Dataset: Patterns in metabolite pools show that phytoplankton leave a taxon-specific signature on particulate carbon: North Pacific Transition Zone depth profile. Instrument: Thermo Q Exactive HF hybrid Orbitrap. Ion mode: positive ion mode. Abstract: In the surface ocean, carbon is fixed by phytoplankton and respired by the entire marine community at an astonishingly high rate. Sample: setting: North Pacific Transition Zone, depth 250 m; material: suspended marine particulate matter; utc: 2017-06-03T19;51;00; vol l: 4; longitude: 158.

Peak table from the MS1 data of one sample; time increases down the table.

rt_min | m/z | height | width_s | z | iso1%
9.43 | 414.989 | 4.9e4 | 12 | - | -
9.43 | 102.034 | 4.2e4 | 77 | - | -
9.43 | 434.168 | 3.8e4 | 11 | - | -
9.43 | 176.082 | 3.5e4 | 37 | - | -
9.43 | 198.113 | 3.2e4 | 25 | - | -
9.43 | 184.108 | 2.7e4 | 12 | - | -
9.43 | 323.175 | 2.5e4 | 5 | - | -
9.44 | 285.030 | 5.0e4 | 22 | - | -
9.44 | 212.323 | 2.7e4 | 34 | - | -
9.44 | 111.075 | 2.6e4 | 37 | - | -
9.46 | 94.546 | 7.0e4 | 40 | - | -
9.46 | 236.073 | 3.8e4 | 33 | - | -
9.46 | 241.004 | 3.1e4 | 30 | - | -
9.46 | 167.118 | 2.8e4 | 4 | - | -
9.46 | 158.093 | 2.6e4 | 14 | - | -
9.47 | 328.624 | 6.4e4 | 26 | - | -
9.47 | 93.045 | 4.1e4 | 83 | - | -
9.47 | 240.023 | 3.2e4 | 7 | - | -
9.49 | 190.144 | 1.1e5 | 13 | - | -
9.49 | 251.985 | 3.4e4 | 105 | - | -
9.49 | 166.050 | 3.2e4 | 14 | - | -
9.49 | 80.948 | 3.1e4 | 12 | - | -
9.50 | 172.133 | 1.3e5 | 27 | - | -
9.50 | 541.085 | 3.5e4 | 11 | - | -
9.50 | 183.098 | 3.4e4 | 17 | - | -
9.50 | 201.039 | 3.2e4 | 9 | - | -
9.50 | 168.044 | 3.0e4 | 21 | - | -
9.50 | 534.132 | 2.7e4 | 17 | - | -
9.50 | 130.098 | 2.5e4 | 6 | - | -
9.52 | 134.106 | 7.9e4 | 20 | - | -
9.52 | 92.071 | 4.5e4 | 171 | - | -
9.52 | 134.109 | 3.7e4 | 17 | - | -
9.52 | 245.186 | 2.6e4 | 9 | - | -
9.53 | 331.094 | 6.7e4 | 14 | - | -
9.53 | 177.965 | 4.1e4 | 14 | - | -
9.53 | 130.134 | 3.2e4 | 24 | - | -
9.53 | 186.149 | 2.9e4 | 16 | - | -
9.53 | 165.077 | 2.9e4 | 49 | - | -
9.55 | 133.099 | 7.7e4 | 20 | - | -
9.55 | 176.093 | 4.1e4 | 57 | - | -
9.55 | 292.035 | 3.9e4 | 12 | - | -
9.55 | 336.326 | 2.8e4 | 13 | - | -
9.56 | 161.033 | 4.9e4 | 21 | - | -
9.56 | 85.051 | 4.0e4 | 115 | - | -
9.56 | 179.962 | 3.2e4 | 10 | - | -
9.56 | 294.020 | 2.9e4 | 15 | - | -
9.56 | 284.295 | 2.8e4 | 15 | - | -
9.56 | 167.090 | 2.7e4 | 9 | - | -
9.56 | 294.885 | 2.5e4 | 9 | - | -
9.58 | 357.603 | 3.1e4 | 6 | - | -
9.58 | 259.255 | 2.8e4 | 9 | - | -
9.58 | 226.108 | 2.5e4 | 6 | - | -
9.60 | 113.035 | 5.4e4 | 26 | - | -
9.60 | 106.066 | 3.1e4 | 9 | - | -
9.60 | 158.027 | 2.7e4 | 19 | - | -
9.60 | 536.130 | 2.5e4 | 9 | - | -
9.61 | 154.061 | 3.2e4 | 18 | - | -
9.61 | 188.092 | 2.9e4 | 21 | - | -
9.61 | 112.100 | 2.6e4 | 5 | - | -
9.63 | 198.965 | 5.0e4 | 26 | - | -
9.63 | 270.148 | 4.5e4 | 71 | - | -
9.63 | 295.117 | 4.3e4 | 27 | - | -
9.63 | 421.200 | 2.6e4 | 15 | - | -
9.63 | 163.087 | 2.6e4 | 19 | - | -
9.64 | 323.044 | 1.0e5 | 24 | - | -
9.64 | 176.128 | 7.9e4 | 14 | - | -
9.64 | 325.042 | 7.3e4 | 22 | - | -
9.64 | 328.000 | 4.8e4 | 19 | - | -
9.64 | 232.137 | 4.4e4 | 11 | - | -
9.64 | 287.068 | 3.6e4 | 24 | - | -
9.64 | 107.086 | 2.9e4 | 11 | - | -
9.64 | 272.091 | 2.5e4 | 9 | - | -
9.66 | 311.068 | 8.6e4 | 29 | - | -
9.66 | 292.023 | 4.9e4 | 25 | - | -
9.66 | 329.997 | 4.2e4 | 14 | - | -
9.66 | 191.129 | 3.0e4 | 20 | - | -
9.66 | 163.030 | 3.0e4 | 8 | - | -
9.66 | 159.113 | 2.7e4 | 4 | - | -
9.66 | 223.097 | 2.7e4 | 8 | - | -
9.66 | 121.076 | 2.6e4 | 7 | - | -
9.66 | 167.107 | 2.5e4 | 7 | - | -
9.66 | 207.072 | 2.5e4 | 6 | - | -
9.67 | 216.085 | 2.9e4 | 29 | - | -
9.69 | 203.129 | 2.6e4 | 5 | - | -
9.70 | 200.962 | 4.0e4 | 42 | - | -
9.70 | 148.043 | 3.7e4 | 13 | - | -
9.70 | 532.721 | 3.5e4 | 5 | - | -
9.70 | 100.059 | 2.8e4 | 10 | - | -
9.70 | 166.053 | 2.6e4 | 11 | - | -
9.73 | 135.092 | 2.6e4 | 5 | - | -
9.75 | 151.062 | 1.0e5 | 15 | - | -
9.75 | 150.091 | 2.9e4 | 22 | - | -
9.75 | 183.102 | 2.5e4 | 11 | - | -
9.75 | 219.124 | 2.4e4 | 11 | - | -
9.76 | 150.113 | 4.7e4 | 42 | - | -
9.76 | 313.065 | 4.5e4 | 37 | - | -
9.76 | 227.148 | 4.0e4 | 31 | - | -
9.76 | 153.139 | 3.1e4 | 38 | - | -
9.76 | 80.948 | 3.0e4 | 6 | - | -
9.76 | 193.144 | 2.7e4 | 15 | - | -
9.76 | 138.091 | 2.6e4 | 7 | - | -
9.78 | 164.126 | 6.2e4 | 34 | - | -
9.78 | 422.184 | 2.8e4 | 31 | - | -
9.78 | 211.868 | 2.7e4 | 37 | - | -
9.79 | 137.052 | 3.9e4 | 19 | - | -
9.79 | 177.055 | 3.6e4 | 20 | - | -
9.81 | 182.081 | 8.4e4 | 11 | - | -
9.81 | 172.097 | 3.0e4 | 7 | - | -
9.81 | 291.926 | 3.0e4 | 23 | - | -
9.82 | 128.107 | 3.1e4 | 32 | - | -
9.82 | 132.077 | 3.0e4 | 7 | - | -
9.82 | 179.118 | 2.9e4 | 26 | - | -
9.82 | 228.069 | 2.5e4 | 10 | - | -
9.84 | 134.094 | 3.1e4 | 8 | - | -
9.85 | 136.076 | 4.3e4 | 59 | - | -
9.85 | 107.049 | 3.3e4 | 16 | - | -
9.85 | 227.526 | 3.2e4 | 14 | - | -
9.85 | 106.066 | 3.0e4 | 16 | - | -
9.87 | 223.116 | 2.6e4 | 13 | - | -
9.90 | 94.547 | 4.9e4 | 4 | - | -
9.90 | 146.081 | 2.7e4 | 11 | - | -
9.91 | 182.118 | 2.7e4 | 9 | - | -
9.91 | 98.097 | 2.6e4 | 18 | - | -
9.91 | 172.007 | 2.6e4 | 7 | - | -
9.93 | 327.201 | 2.6e4 | 24 | - | -
9.93 | 182.059 | 2.6e4 | 5 | - | -
9.93 | 158.096 | 2.5e4 | 16 | - | -
9.95 | 109.040 | 3.2e4 | 8 | - | -
9.96 | 199.181 | 4.3e4 | 88 | - | -
9.96 | 174.995 | 3.1e4 | 14 | - | -
9.96 | 105.045 | 3.0e4 | 18 | - | -
9.96 | 225.131 | 2.8e4 | 7 | - | -
9.96 | 185.981 | 2.6e4 | 6 | - | -
9.98 | 166.136 | 5.6e4 | 31 | - | -
9.98 | 131.070 | 5.6e4 | 8 | - | -
9.98 | 73.532 | 4.0e4 | 7 | - | -
9.98 | 439.211 | 3.2e4 | 36 | - | -
9.99 | 179.126 | 5.3e4 | 50 | - | -
9.99 | 63.027 | 3.7e4 | 21 | - | -
10.01 | 157.170 | 1.4e5 | 45 | - | -
10.01 | 149.112 | 4.0e4 | 36 | - | -
10.01 | 126.055 | 3.7e4 | 20 | - | -
10.01 | 93.045 | 2.7e4 | 25 | - | -
10.02 | 136.047 | 8.6e4 | 22 | - | -
10.02 | 227.523 | 3.3e4 | 26 | - | -
10.02 | 166.053 | 2.8e4 | 16 | - | -
10.04 | 715.564 | 2.7e4 | 6 | - | -
10.05 | 160.133 | 1.2e5 | 11 | - | -
10.05 | 132.138 | 6.6e4 | 234 | - | -
10.05 | 755.096 | 3.8e4 | 9 | - | -
10.07 | 166.071 | 2.6e4 | 8 | - | -
10.08 | 168.113 | 1.4e5 | 4 | - | -
10.08 | 84.056 | 1.4e5 | 4 | - | -
10.08 | 155.081 | 1.3e5 | 4 | - | -
10.08 | 100.051 | 1.3e5 | 4 | - | -
10.08 | 89.035 | 9.9e4 | 4 | - | -
10.08 | 170.129 | 9.7e4 | 4 | - | -
10.08 | 85.040 | 9.3e4 | 4 | - | -
10.08 | 139.098 | 8.9e4 | 5 | - | -
10.08 | 152.118 | 7.2e4 | 11 | - | -
10.08 | 159.113 | 6.9e4 | 5 | - | -
10.08 | 161.092 | 6.3e4 | 13 | - | -
10.08 | 60.056 | 6.1e4 | 4 | - | -
10.08 | 182.129 | 5.9e4 | 12 | - | -
10.08 | 72.045 | 4.5e4 | 16 | - | -
10.08 | 142.061 | 4.4e4 | 11 | - | -
10.08 | 91.095 | 4.4e4 | 113 | - | -
10.08 | 191.128 | 3.5e4 | 17 | - | -
10.08 | 155.118 | 3.5e4 | 23 | - | -
10.08 | 138.091 | 3.2e4 | 5 | - | -
10.08 | 194.129 | 2.9e4 | 19 | - | -
10.08 | 179.118 | 2.8e4 | 5 | - | -
10.08 | 216.085 | 2.6e4 | 10 | - | -
10.08 | 244.119 | 2.5e4 | 11 | - | -
10.11 | 200.128 | 2.6e4 | 23 | - | -
10.13 | 242.222 | 9.9e4 | 28 | - | -
10.13 | 94.546 | 7.6e4 | 29 | - | -
10.13 | 89.110 | 2.8e4 | 16 | - | -
10.14 | 202.108 | 2.7e4 | 20 | - | -
10.14 | 195.113 | 2.6e4 | 6 | - | -
10.16 | 757.093 | 3.6e4 | 16 | - | -
10.16 | 193.144 | 2.6e4 | 12 | - | -
10.17 | 152.128 | 3.8e4 | 86 | - | -
10.19 | 875.570 | 3.4e4 | 14 | - | -
10.19 | 212.258 | 3.3e4 | 14 | - | -
10.19 | 180.102 | 2.6e4 | 9 | - | -
10.21 | 199.014 | 4.0e4 | 41 | - | -
10.22 | 325.042 | 3.1e4 | 17 | - | -
10.24 | 174.995 | 3.0e4 | 20 | - | -
10.25 | 158.118 | 5.6e4 | 10 | - | -
10.25 | 122.097 | 4.0e4 | 68 | - | -
10.25 | 115.557 | 3.4e4 | 30 | - | -
10.25 | 167.118 | 3.2e4 | 13 | - | -
10.25 | 259.255 | 2.7e4 | 7 | - | -
10.25 | 245.150 | 2.5e4 | 6 | - | -
10.28 | 105.045 | 3.6e4 | 16 | - | -
10.28 | 109.101 | 2.8e4 | 14 | - | -
10.28 | 128.071 | 2.5e4 | 6 | - | -
10.30 | 143.154 | 6.7e4 | 32 | - | -
10.30 | 208.133 | 4.1e4 | 11 | - | -
